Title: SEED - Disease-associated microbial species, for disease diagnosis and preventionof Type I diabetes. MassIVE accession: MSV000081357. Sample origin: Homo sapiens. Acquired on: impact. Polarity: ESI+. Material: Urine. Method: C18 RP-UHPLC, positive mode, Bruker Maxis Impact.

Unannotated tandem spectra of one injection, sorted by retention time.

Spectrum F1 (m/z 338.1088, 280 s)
       ProductMz    INTENSITY [%]
         258.968               19
         260.912               14
         276.908               37
         290.898               42
         294.919               76
         296.918               17
         299.912               14
         308.906               30
         312.932               62
         313.934               14
         331.220               16
         338.107              100

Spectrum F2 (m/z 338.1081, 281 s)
       ProductMz    INTENSITY [%]
         276.908               20
         290.897               45
         294.917               97
         296.919               20
         299.911               19
         308.910               27
         310.901               22
         312.931               71
         313.929               18
         338.109              100

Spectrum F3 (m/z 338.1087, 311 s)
       ProductMz    INTENSITY [%]
         258.904               24
         276.907               21
         294.916               60
         308.909               37
         310.916               19
         312.929               35
         338.107              100

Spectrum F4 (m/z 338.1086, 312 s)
       ProductMz    INTENSITY [%]
         194.916               22
         290.898               37
         294.918               89
         295.916               34
         312.929               54
         314.926               20
         338.108              100

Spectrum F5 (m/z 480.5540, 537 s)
       ProductMz    INTENSITY [%]
         240.914                6
         322.866                4
         360.850                5
         480.552              100

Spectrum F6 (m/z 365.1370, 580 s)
       ProductMz    INTENSITY [%]
          90.977              100
         158.964               51
         184.890               11
         226.952               32
         300.892               10
         365.137               71

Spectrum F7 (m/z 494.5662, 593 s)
       ProductMz    INTENSITY [%]
          90.977               18
         158.966               24
         184.892                6
         226.950               20
         242.289                3
         242.917                4
         382.833                4
         492.547                7
         494.567              100

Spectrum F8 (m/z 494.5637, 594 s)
       ProductMz    INTENSITY [%]
          90.977               15
         158.965               22
         184.890                5
         187.039                4
         226.953               24
         400.842                3
         453.330                3
         492.550                7
         494.565              100

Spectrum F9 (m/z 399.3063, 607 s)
       ProductMz    INTENSITY [%]
          90.978                7
         129.989               17
         399.309              100

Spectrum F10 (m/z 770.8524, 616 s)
       ProductMz    INTENSITY [%]
          90.979                5
         158.964               13
         226.952              100
         227.957                4
         294.939                7
         362.928               23
         388.849                3
         430.918               15
         540.777                3
         768.038                4
         768.289                3

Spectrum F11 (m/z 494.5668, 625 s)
       ProductMz    INTENSITY [%]
          90.978               13
         135.003                2
         158.965               26
         226.952               19
         242.283                1
         492.555                2
         494.566              100

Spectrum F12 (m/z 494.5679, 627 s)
       ProductMz    INTENSITY [%]
          90.978               13
         158.964               22
         226.951               11
         242.282                2
         492.543                4
         494.566              100

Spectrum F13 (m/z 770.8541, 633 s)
       ProductMz    INTENSITY [%]
          90.978                6
         158.966               12
         226.952              100
         227.956                7
         294.938                4
         362.923               17
         430.918               12
         498.891                3
         767.784                5
         768.038                5
         768.515                3

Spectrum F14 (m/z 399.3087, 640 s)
       ProductMz    INTENSITY [%]
          90.977                5
         129.988               29
         399.309              100

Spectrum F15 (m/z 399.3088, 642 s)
       ProductMz    INTENSITY [%]
          90.977                7
         129.989               30
         158.964                5
         197.973                4
         399.310              100

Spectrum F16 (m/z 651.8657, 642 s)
       ProductMz    INTENSITY [%]
          90.978                4
         107.967                4
         158.966               15
         226.952               27
         242.924                4
         243.942                6
         265.965                5
         337.105              100
         338.109               22
         339.117                5

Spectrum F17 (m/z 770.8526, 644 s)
       ProductMz    INTENSITY [%]
          90.978                3
         158.965               22
         226.952              100
         227.955                4
         294.942                5
         362.927               21
         430.915               14
         768.049                3

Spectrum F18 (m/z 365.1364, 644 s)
       ProductMz    INTENSITY [%]
          90.978              100
         129.990                7
         158.966               74
         226.952               21
         365.138               62

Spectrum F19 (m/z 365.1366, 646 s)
       ProductMz    INTENSITY [%]
          90.978              100
         129.989                4
         158.964               62
         226.951               27
         243.102                4
         365.137               44

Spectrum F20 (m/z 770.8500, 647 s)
       ProductMz    INTENSITY [%]
          90.978                5
         158.965               18
         226.953              100
         227.955                3
         265.963                3
         294.942                7
         362.925               19
         430.912               10
         767.781                3

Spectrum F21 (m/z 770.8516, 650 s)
       ProductMz    INTENSITY [%]
          90.978                5
         158.965               22
         226.907                3
         226.952              100
         227.955                7
         265.961                4
         294.945                3
         362.927               23
         430.913               12

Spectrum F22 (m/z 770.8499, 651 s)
       ProductMz    INTENSITY [%]
          90.979                6
         158.965               17
         226.952              100
         227.955                4
         294.941                8
         362.927               20
         430.915                7

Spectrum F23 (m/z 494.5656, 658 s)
       ProductMz    INTENSITY [%]
          90.978               10
         158.964               18
         226.952               10
         242.289                1
         492.551                3
         494.567              100

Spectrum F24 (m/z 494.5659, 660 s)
       ProductMz    INTENSITY [%]
          90.978                8
         158.965               17
         226.952               11
         242.282                1
         492.551                3
         494.567              100

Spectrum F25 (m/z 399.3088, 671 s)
       ProductMz    INTENSITY [%]
          85.999                5
          90.977                5
         129.988               25
         158.968                4
         399.307              100

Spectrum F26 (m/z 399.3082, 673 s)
       ProductMz    INTENSITY [%]
          90.978                6
         129.989               32
         158.967                8
         197.976                6
         226.953                5
         265.963                6
         399.307              100

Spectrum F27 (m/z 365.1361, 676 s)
       ProductMz    INTENSITY [%]
          90.977              100
         129.988                3
         158.965               75
         226.951               20
         365.136               53

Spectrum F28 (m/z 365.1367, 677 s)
       ProductMz    INTENSITY [%]
          90.978              100
         158.966               57
         226.952               20
         243.106                3
         365.136               58

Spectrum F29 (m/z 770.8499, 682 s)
       ProductMz    INTENSITY [%]
          90.978                4
         158.966               17
         226.952              100
         227.955                4
         265.965                4
         294.940                5
         362.927               21
         430.911               11

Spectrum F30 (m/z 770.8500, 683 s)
       ProductMz    INTENSITY [%]
          90.977                5
         158.964               19
         226.952              100
         265.961                4
         294.939                8
         362.926               25
         430.915               14

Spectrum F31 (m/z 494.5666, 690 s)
       ProductMz    INTENSITY [%]
          85.102                1
          90.977                8
         158.965               13
         226.951                9
         242.287                2
         270.316                1
         492.542                1
         494.567              100

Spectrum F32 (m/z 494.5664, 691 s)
       ProductMz    INTENSITY [%]
          90.977               13
         158.965               20
         226.951               10
         242.280                1
         270.316                2
         494.567              100

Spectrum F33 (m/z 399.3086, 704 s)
       ProductMz    INTENSITY [%]
          90.978               11
         129.988               36
         158.965                6
         197.977                5
         265.965                4
         399.309              100

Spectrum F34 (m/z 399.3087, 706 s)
       ProductMz    INTENSITY [%]
          90.979               10
         129.989               29
         197.974                5
         379.310                6
         399.309              100

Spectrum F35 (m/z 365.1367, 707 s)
       ProductMz    INTENSITY [%]
          90.978              100
         105.036                4
         129.988                4
         158.965               68
         226.953               27
         243.099                5
         365.135               55

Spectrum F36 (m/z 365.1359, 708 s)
       ProductMz    INTENSITY [%]
          90.978              100
         158.965               52
         226.953               23
         365.136               43

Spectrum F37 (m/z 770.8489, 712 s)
       ProductMz    INTENSITY [%]
          90.978                5
         158.965               18
         226.952              100
         265.963                4
         294.939                5
         362.927               22
         430.913               13

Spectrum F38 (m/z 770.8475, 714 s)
       ProductMz    INTENSITY [%]
          90.977                3
         158.965               16
         226.952              100
         265.964                4
         294.941                5
         362.925               20
         430.916               15

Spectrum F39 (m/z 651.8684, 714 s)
       ProductMz    INTENSITY [%]
          90.979                6
         107.969                4
         158.965               15
         226.952               35
         243.942               14
         265.963                4
         337.105              100
         338.108               16
         339.112                4

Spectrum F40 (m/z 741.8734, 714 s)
       ProductMz    INTENSITY [%]
          90.979               14
         129.986               19
         158.964               46
         197.977                8
         200.954                6
         216.925                5
         226.952              100
         265.962               98
         266.966                7
         294.938                7
         333.949                6
         362.925               12
         401.942               16
         738.509               11
         738.759               14
         738.872                5
         739.010               13
         739.263                7
         739.523               10

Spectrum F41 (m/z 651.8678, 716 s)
       ProductMz    INTENSITY [%]
          90.976                6
         158.964               13
         226.952               29
         243.941               10
         337.105              100
         338.111               23

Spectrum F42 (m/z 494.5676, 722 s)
       ProductMz    INTENSITY [%]
          90.977               10
         158.964               13
         226.952               11
         242.281                1
         270.311                1
         494.566              100

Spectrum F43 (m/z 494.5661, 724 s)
       ProductMz    INTENSITY [%]
          85.103                1
          90.978                9
         158.965               15
         226.951               10
         242.283                1
         270.316                1
         494.567              100

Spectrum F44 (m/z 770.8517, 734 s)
       ProductMz    INTENSITY [%]
          90.978                6
         158.965               13
         226.952              100
         228.960                3
         288.926                4
         294.941                6
         362.928               24
         430.915               11
